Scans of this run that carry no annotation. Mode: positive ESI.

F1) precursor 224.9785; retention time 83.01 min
strong (>30%): 179.0065 207.1239
medium (5-30%): 113.0809 123.1440 163.1978 164.0095 165.1722 181.2313 184.0392 189.1898 197.1322 208.0516
weak (<5%): 83.0268 87.0249 105.0725 124.0392 149.1751 155.0312 167.2135 197.8687 205.2059 206.2076

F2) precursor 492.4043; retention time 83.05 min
strong (>30%): 474.5340 475.4515 484.1722
medium (5-30%): 270.3017 287.3342 326.3323 391.2505 393.3589 404.3720 407.9832 411.4164 430.4789 432.3854 434.2777 438.6798 447.3189 448.9586 450.5534 451.3742 456.4890 457.5270 462.7651

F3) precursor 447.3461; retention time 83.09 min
strong (>30%): 141.0394 289.1560 307.1577
medium (5-30%): 85.0604 99.0480 148.9843
weak (<5%): 429.4258

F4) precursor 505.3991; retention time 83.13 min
strong (>30%): 447.4599 487.4816 488.4046
medium (5-30%): 287.3354 399.1348 417.3498 427.3875 428.3469 429.3538 432.2696 435.4189 445.3262 463.3947 469.4645 477.5288 489.4635 497.4530
weak (<5%): 277.1913 299.2646 372.3276 464.3080 478.3503

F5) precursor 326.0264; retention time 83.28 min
strong (>30%): 266.0590 267.1586
medium (5-30%): 199.1559 207.1745 208.2617 222.2075 230.2281 238.1447 252.2008 268.1100 290.3042 307.3515 309.3627
weak (<5%): 100.0831 141.8656 170.1918 179.1388 212.1225 219.9739 244.0281 262.2800 291.3215

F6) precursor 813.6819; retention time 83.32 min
strong (>30%): 183.9970 795.6642
medium (5-30%): 673.6597 753.6942 754.6473 755.5431 771.6555
weak (<5%): 529.3602 540.0011 728.6827

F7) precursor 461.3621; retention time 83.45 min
strong (>30%): 85.1134 99.0372 141.0261 155.1462 289.1282 303.2418 307.2846 401.3737 403.2685 443.4473 452.8365
medium (5-30%): 83.1069 148.9957 301.3341 321.2371 402.1837 419.3463 433.5104 444.3680
weak (<5%): 275.3315 399.3379 404.2727

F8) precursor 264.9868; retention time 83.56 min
strong (>30%): 222.9769 223.9782 264.9868
medium (5-30%): 221.9926 224.9789
weak (<5%): 207.0031 247.9718

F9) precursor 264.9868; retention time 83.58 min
strong (>30%): 247.2228
medium (5-30%): 123.1038 133.0914 135.0565 139.0472 160.1056 177.1077 191.2142 195.9747 203.1277 205.0775 206.1990 219.2572 221.2264 224.0715 248.9521
weak (<5%): 153.0456 163.1586 187.1644 222.0489 229.1654 230.1882

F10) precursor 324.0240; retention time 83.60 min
strong (>30%): 264.1380 305.2769 306.3319 307.3040
medium (5-30%): 178.9102 179.9721 210.1256 218.1934 220.0542 222.1174 233.1585 235.2401 240.2523 242.1320 248.1768 255.3145 265.0493 266.0512 280.0836 281.2375 282.2336 287.2014

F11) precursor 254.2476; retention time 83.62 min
strong (>30%): 196.0040 236.2217 237.1234
medium (5-30%): 81.0370 100.0724 123.0013 136.1797 139.0607 169.0499 170.1222 172.9751 176.1280 180.2151 193.1780 194.0923 195.1259 208.1944 209.0387 210.1755 212.0319 219.1660 226.2287

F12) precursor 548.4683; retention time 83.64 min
strong (>30%): 475.4950 488.5136 489.3067 530.5648 531.5077 539.7170
medium (5-30%): 217.1277 305.1296 306.1224 311.2415 326.3696 362.3002 406.4594 419.4659 431.3963 435.3105 459.4334 463.2012 473.2711 490.2970 506.3782 540.5494

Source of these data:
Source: Papio anubis
Mass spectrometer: LTQ Orbitrap Velos (Thermo Scientific)
Material: fetal cardiac tissue
Project: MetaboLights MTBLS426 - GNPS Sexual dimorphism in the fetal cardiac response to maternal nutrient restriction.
